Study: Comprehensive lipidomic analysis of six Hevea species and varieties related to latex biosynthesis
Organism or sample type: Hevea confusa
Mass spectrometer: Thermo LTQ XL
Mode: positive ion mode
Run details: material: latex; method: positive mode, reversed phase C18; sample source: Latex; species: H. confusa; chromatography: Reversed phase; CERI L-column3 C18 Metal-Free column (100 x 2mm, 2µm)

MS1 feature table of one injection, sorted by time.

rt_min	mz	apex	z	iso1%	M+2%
6.25	281.2	3.3e3	-	-	-
6.32	341.1	3.1e3	-	-	-
6.33	1181.1	2.1e3	-	-	-
6.35	219.1	2.2e3	-	-	-
6.40	583.2	2.5e3	-	-	-
6.44	221.1	4.9e3	-	-	-
6.44	359.0	4.3e3	-	-	-
6.47	1146.6	3.0e3	-	-	-
6.48	341.1	4.5e3	-	-	-
6.51	209.1	2.0e3	-	-	-
6.54	355.1	8.5e3	-	-	-
6.57	1129.9	5.7e3	-	-	-
6.57	359.0	3.0e3	-	-	-
6.59	341.1	3.1e3	-	-	-
6.61	221.1	5.7e3	-	-	-
6.61	281.1	5.0e3	-	-	-
6.61	359.0	3.9e3	-	-	-
6.64	583.2	2.2e3	-	-	-
6.68	223.1	2.8e3	-	-	-
6.72	1181.1	1.9e3	-	-	-
6.74	221.1	5.2e3	-	-	-
6.76	219.1	3.3e3	-	-	-
6.80	221.1	4.1e3	-	-	-
6.80	356.0	2.1e3	-	-	-
6.81	341.1	4.2e3	-	-	-
6.87	503.1	5.5e3	-	-	-
6.87	1181.1	1.8e3	-	-	-
6.88	281.1	4.4e3	-	-	-
6.95	583.2	2.8e3	-	-	-
6.96	341.1	4.6e3	-	-	-
6.96	219.2	2.2e3	-	-	-
6.97	359.0	4.1e3	-	-	-
7.01	504.1	2.5e3	-	-	-
7.01	1146.6	2.3e3	-	-	-
7.02	429.1	5.8e3	-	-	-
7.02	341.1	3.7e3	-	-	-
7.05	503.1	7.2e3	-	-	-
7.10	221.1	4.7e3	-	-	-
7.11	429.1	4.9e3	-	-	-
7.16	219.2	3.0e3	-	-	-
7.18	356.1	2.3e3	-	-	-
7.23	415.0	6.2e3	-	-	-
7.24	341.1	4.3e3	-	-	-
7.29	519.1	2.6e3	-	-	-
7.31	225.1	1.9e3	-	-	-
7.32	341.1	4.6e3	-	-	-
7.36	281.1	2.9e3	-	-	-
7.39	299.1	5.2e3	-	-	-
7.40	532.4	2.0e3	-	-	-
7.43	223.1	3.0e3	-	-	-
7.44	355.1	6.4e3	-	-	-
7.44	341.1	5.0e3	-	-	-
7.46	359.0	3.7e3	-	-	-
7.47	503.1	5.6e3	-	-	-
7.49	583.2	4.1e3	-	-	-
7.49	504.1	3.5e3	-	-	-
7.57	532.4	3.5e3	-	-	-
7.57	1146.6	2.6e3	-	-	-
7.65	519.2	3.4e3	-	-	-
7.66	341.1	4.7e3	-	-	-
7.66	221.1	3.6e3	-	-	-
7.67	281.1	4.0e3	-	-	-
7.76	219.2	2.5e3	-	-	-
7.79	1146.6	2.5e3	-	-	-
7.80	595.2	4.3e3	-	-	-
7.81	359.0	3.9e3	-	-	-
7.82	532.4	2.9e3	-	-	-
7.82	225.0	2.5e3	-	-	-
7.83	281.1	4.4e3	-	-	-
7.85	203.0	1.5e3	-	-	-
7.92	341.1	4.0e3	-	-	-
7.92	221.1	3.7e3	-	-	-
7.92	219.9	1.4e3	-	-	-
7.92	215.2	1.4e3	-	-	-
7.95	1163.7	2.2e3	-	-	-
7.97	281.1	2.0e3	-	-	-
8.01	219.2	2.3e3	-	-	-
8.02	503.1	7.8e3	1	29	-
8.03	532.4	3.1e3	-	-	-
8.06	497.2	2.4e3	-	-	-
8.07	299.1	4.9e3	-	-	-
8.10	221.1	3.6e3	-	-	-
8.10	415.1	1.9e3	-	-	-
8.11	762.3	2.5e3	-	-	-
8.16	355.1	9.0e3	-	-	-
8.21	504.1	2.6e3	-	-	-
8.21	209.1	1.8e3	-	-	-
8.22	221.0	3.2e3	-	-	-
8.23	1129.9	5.6e3	-	-	-
8.25	790.4	4.0e3	-	-	-
8.30	341.1	4.0e3	-	-	-
8.32	299.1	6.1e3	-	-	-
8.33	487.3	3.9e3	-	-	-
8.33	639.2	2.9e3	-	-	-
8.37	355.1	8.0e3	-	-	-
8.37	281.1	2.3e3	-	-	-
8.38	745.3	2.4e3	-	-	-
8.39	219.2	3.2e3	-	-	-
8.43	212.7	1.2e3	-	-	-
8.45	503.1	7.2e3	-	-	-
